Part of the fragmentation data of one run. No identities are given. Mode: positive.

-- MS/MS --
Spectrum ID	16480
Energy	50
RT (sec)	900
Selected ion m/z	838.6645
<648.6191, 30>; <447.2094, 28>; <172.1617, 30>; <144.1558, 34>; <129.1022, 49>
<120.0808, 60>; <110.0714, 100>

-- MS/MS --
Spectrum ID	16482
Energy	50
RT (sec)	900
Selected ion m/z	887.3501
<783.6958, 82>; <753.2528, 81>; <627.6786, 85>; <511.5374, 100>

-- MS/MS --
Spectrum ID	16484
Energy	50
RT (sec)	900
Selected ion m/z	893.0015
<767.4421, 100>

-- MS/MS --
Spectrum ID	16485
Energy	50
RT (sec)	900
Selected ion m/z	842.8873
<839.9932, 100>

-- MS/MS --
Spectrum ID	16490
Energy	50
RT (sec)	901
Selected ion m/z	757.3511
<655.3696, 85>; <618.2222, 95>; <553.3078, 80>; <467.1944, 100>

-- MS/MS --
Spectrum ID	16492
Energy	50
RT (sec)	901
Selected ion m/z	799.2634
<767.4547, 100>; <534.3018, 71>; <464.0851, 71>; <421.4246, 87>; <412.2271, 66>

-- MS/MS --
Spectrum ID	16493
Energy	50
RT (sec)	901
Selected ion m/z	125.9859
<108.0443, 100>; <84.9597, 81>; <59.0598, 38>; <58.9326, 41>

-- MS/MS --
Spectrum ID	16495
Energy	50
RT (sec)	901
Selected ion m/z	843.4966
<767.4377, 100>; <654.3638, 91>

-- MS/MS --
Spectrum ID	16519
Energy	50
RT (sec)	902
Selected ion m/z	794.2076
<755.5927, 79>; <548.5018, 92>; <105.8559, 83>; <84.0799, 100>

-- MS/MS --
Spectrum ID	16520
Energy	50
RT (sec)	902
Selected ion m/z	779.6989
<613.7255, 100>

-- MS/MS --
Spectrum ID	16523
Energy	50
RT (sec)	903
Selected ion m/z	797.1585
<791.4166, 35>; <768.4348, 42>; <767.4473, 94>; <693.3801, 43>; <684.3851, 27>
<655.3613, 36>; <654.3505, 100>; <637.3270, 48>; <623.3300, 19>; <607.3504, 17>
<553.3118, 29>; <535.8122, 20>; <524.2471, 25>; <484.2813, 28>; <481.2256, 18>
<467.1887, 25>; <425.2156, 18>; <412.2189, 19>

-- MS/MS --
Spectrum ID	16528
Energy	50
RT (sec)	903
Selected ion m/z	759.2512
<524.2502, 100>; <420.5778, 94>

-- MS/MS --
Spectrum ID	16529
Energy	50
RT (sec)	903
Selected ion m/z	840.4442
<767.4494, 100>; <692.1060, 58>; <531.0082, 61>; <476.2629, 56>

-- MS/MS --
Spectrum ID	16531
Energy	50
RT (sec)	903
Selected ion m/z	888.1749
<590.6899, 31>; <404.6777, 28>; <391.1342, 27>; <166.0621, 32>; <136.0746, 30>
<129.1024, 36>; <120.0807, 55>; <110.0714, 100>

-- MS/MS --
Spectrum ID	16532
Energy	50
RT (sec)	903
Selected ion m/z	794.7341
<644.1825, 59>; <228.4286, 100>; <129.1019, 61>; <112.1824, 50>; <110.0715, 74>

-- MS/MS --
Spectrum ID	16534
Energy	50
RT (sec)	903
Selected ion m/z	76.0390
<76.0393, 100>; <61.5513, 47>; <48.7043, 46>; <40.0749, 56>

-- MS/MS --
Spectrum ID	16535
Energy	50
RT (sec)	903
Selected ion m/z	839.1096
<129.1023, 46>; <120.0812, 42>; <110.0713, 100>; <98.0790, 29>

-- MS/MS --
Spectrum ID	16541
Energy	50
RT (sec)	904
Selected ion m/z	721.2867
<434.7799, 100>

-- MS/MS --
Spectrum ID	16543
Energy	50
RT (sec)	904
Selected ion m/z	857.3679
<1334.4973, 53>; <1178.6604, 77>; <925.3635, 76>; <913.5016, 100>

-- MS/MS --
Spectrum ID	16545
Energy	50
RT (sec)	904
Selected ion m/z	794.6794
<120.0814, 60>; <110.0713, 100>; <107.8435, 50>; <84.0805, 89>

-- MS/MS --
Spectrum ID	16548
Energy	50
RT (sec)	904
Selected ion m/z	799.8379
<726.3767, 100>

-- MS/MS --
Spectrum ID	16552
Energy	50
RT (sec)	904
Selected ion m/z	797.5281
<795.4308, 40>; <777.5928, 42>; <775.4191, 58>; <768.4457, 43>; <767.4458, 65>
<749.4407, 35>; <655.3628, 53>; <654.3582, 100>; <593.3374, 40>; <553.3135, 47>
<536.2838, 41>; <477.2442, 33>; <467.1897, 44>

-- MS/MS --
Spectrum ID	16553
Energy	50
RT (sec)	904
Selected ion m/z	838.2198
<411.7361, 42>; <136.0748, 49>; <129.1023, 49>; <120.0805, 55>; <110.0716, 100>

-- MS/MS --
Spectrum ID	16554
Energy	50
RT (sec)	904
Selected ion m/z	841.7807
<820.4834, 28>; <797.4357, 23>; <772.9272, 37>; <772.4217, 32>; <769.4315, 25>
<768.4458, 41>; <767.4455, 100>; <750.4434, 43>; <749.4380, 38>; <713.3714, 26>
<693.3905, 28>; <662.3505, 21>; <655.3607, 25>; <654.3616, 97>; <646.3560, 25>
<638.3527, 24>; <637.3270, 34>; <607.3503, 26>; <553.3111, 45>; <538.2236, 21>
<485.2794, 25>; <483.2479, 21>; <474.2223, 18>; <467.1886, 47>; <453.2294, 22>
<441.1934, 24>; <417.2121, 26>; <412.2191, 22>

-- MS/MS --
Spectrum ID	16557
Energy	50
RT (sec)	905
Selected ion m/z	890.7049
<870.4601, 20>; <867.5090, 19>; <866.5053, 36>; <820.4846, 23>; <813.4296, 30>
<804.4464, 18>; <791.4109, 23>; <773.4295, 22>; <772.9238, 19>; <772.4280, 30>
<768.4442, 34>; <767.4373, 100>; <749.4385, 21>; <726.3868, 18>; <708.3683, 19>
<693.3875, 24>; <656.3748, 24>; <655.3602, 26>; <654.3561, 67>; <637.3284, 28>
<553.3071, 22>; <546.2650, 19>; <538.2305, 21>; <524.2490, 23>; <497.2109, 19>
<467.1877, 23>; <445.2105, 21>; <412.2155, 19>

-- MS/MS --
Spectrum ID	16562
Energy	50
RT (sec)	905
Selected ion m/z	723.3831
<1973.4264, 100>; <986.2146, 68>; <737.9081, 68>

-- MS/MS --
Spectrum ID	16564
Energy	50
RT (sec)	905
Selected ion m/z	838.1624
<433.7690, 28>; <319.3618, 29>; <303.6783, 27>; <120.0806, 48>; <110.0713, 100>

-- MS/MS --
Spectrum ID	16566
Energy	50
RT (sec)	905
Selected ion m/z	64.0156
<58.1752, 100>; <55.2131, 91>; <47.1491, 94>; <43.1798, 93>

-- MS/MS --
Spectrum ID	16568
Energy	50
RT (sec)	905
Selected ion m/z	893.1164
<890.4808, 60>; <767.4388, 100>; <749.4370, 59>; <654.3554, 61>; <546.2568, 57>

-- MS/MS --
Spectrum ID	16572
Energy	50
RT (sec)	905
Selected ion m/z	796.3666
<408.1795, 100>

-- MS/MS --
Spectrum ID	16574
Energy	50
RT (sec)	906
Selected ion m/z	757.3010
<720.9124, 47>; <693.3679, 63>; <655.3604, 59>; <654.3589, 100>; <637.3402, 46>
<428.2505, 47>

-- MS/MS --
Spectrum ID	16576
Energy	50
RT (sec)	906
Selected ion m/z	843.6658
<654.3611, 100>; <612.3915, 74>

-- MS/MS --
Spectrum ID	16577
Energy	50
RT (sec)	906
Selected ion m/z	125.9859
<116.6471, 35>; <108.0447, 100>; <80.4369, 33>; <73.1281, 31>; <67.5151, 35>
<44.4450, 37>; <42.2679, 33>

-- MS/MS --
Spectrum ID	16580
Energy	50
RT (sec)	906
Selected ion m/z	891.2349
<867.5145, 20>; <866.5112, 22>; <840.4450, 21>; <821.4833, 17>; <820.4860, 24>
<778.4450, 18>; <777.4274, 18>; <773.4188, 18>; <772.9244, 28>; <772.4238, 22>
<768.4450, 44>; <767.4410, 77>; <750.4357, 19>; <749.4477, 17>; <747.3964, 18>
<693.3729, 21>; <656.3641, 17>; <655.3601, 34>; <654.3563, 100>; <593.3258, 21>
<553.3119, 40>; <546.2562, 19>; <538.2238, 20>; <498.7802, 17>; <479.2748, 16>
<477.2468, 16>; <467.1832, 18>; <423.1910, 15>

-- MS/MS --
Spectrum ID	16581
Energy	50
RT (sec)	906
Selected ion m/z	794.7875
<478.1666, 49>; <439.3004, 48>; <283.2433, 46>; <110.0714, 100>; <98.9146, 45>
<95.0490, 56>; <84.0808, 56>

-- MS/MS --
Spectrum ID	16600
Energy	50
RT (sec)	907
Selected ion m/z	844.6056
<621.3723, 100>; <445.0491, 96>

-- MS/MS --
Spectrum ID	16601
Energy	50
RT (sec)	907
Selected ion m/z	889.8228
<882.5757, 100>; <767.4476, 100>; <568.2921, 60>

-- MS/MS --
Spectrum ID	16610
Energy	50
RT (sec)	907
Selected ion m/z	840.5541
<787.9338, 63>; <767.4423, 100>; <654.3614, 83>; <500.1504, 64>; <415.6823, 60>

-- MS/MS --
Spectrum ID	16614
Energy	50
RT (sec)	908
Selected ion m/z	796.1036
<580.5122, 91>; <508.2642, 100>

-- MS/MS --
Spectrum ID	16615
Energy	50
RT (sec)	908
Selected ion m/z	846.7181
<841.4443, 100>; <752.1033, 96>; <737.9008, 88>

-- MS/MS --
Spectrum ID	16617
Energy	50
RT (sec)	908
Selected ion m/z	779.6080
<2098.6750, 100>; <1466.0613, 96>

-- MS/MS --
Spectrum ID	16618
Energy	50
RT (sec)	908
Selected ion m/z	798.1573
<1959.3175, 100>; <1472.5763, 92>; <831.8043, 85>

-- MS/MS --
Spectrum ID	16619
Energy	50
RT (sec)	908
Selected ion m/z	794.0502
<509.1528, 68>; <379.9157, 68>; <110.0710, 100>; <107.9091, 61>; <86.0446, 56>

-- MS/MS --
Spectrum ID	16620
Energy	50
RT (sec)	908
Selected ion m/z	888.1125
<345.0252, 40>; <340.6608, 39>; <294.2118, 37>; <250.1575, 40>; <181.1020, 40>
<175.8623, 39>; <129.1028, 87>; <120.0813, 70>; <110.0712, 100>

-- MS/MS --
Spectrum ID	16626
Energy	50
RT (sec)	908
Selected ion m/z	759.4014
<728.4227, 100>

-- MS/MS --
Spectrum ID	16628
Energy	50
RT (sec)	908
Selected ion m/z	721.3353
<719.2054, 100>; <418.1348, 68>

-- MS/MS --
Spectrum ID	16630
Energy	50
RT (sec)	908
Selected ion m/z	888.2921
<694.7363, 33>; <129.1024, 54>; <120.0806, 29>; <110.0713, 100>

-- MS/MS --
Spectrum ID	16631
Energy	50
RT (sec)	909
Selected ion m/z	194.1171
<194.1180, 68>; <135.0440, 100>; <107.0492, 19>; <58.0651, 25>; <49.9011, 15>

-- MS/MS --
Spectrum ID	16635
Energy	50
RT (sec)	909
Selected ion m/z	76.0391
<76.0392, 100>; <68.0023, 72>; <54.3015, 58>

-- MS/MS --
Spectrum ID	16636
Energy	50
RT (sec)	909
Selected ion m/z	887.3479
<623.0403, 31>; <166.9207, 40>; <129.1021, 47>; <120.0809, 30>; <110.0713, 100>

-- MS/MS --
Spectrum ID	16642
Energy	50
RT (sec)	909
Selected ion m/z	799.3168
<770.8912, 100>; <654.3624, 78>; <425.6193, 74>

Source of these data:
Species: Homo sapiens (uninfected)
Acquired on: Thermo Orbitrap Exploris 240
Health: uninfected
Time: 12 h
Treatment: vehicle (DMSO)
Material: red blood cells
Run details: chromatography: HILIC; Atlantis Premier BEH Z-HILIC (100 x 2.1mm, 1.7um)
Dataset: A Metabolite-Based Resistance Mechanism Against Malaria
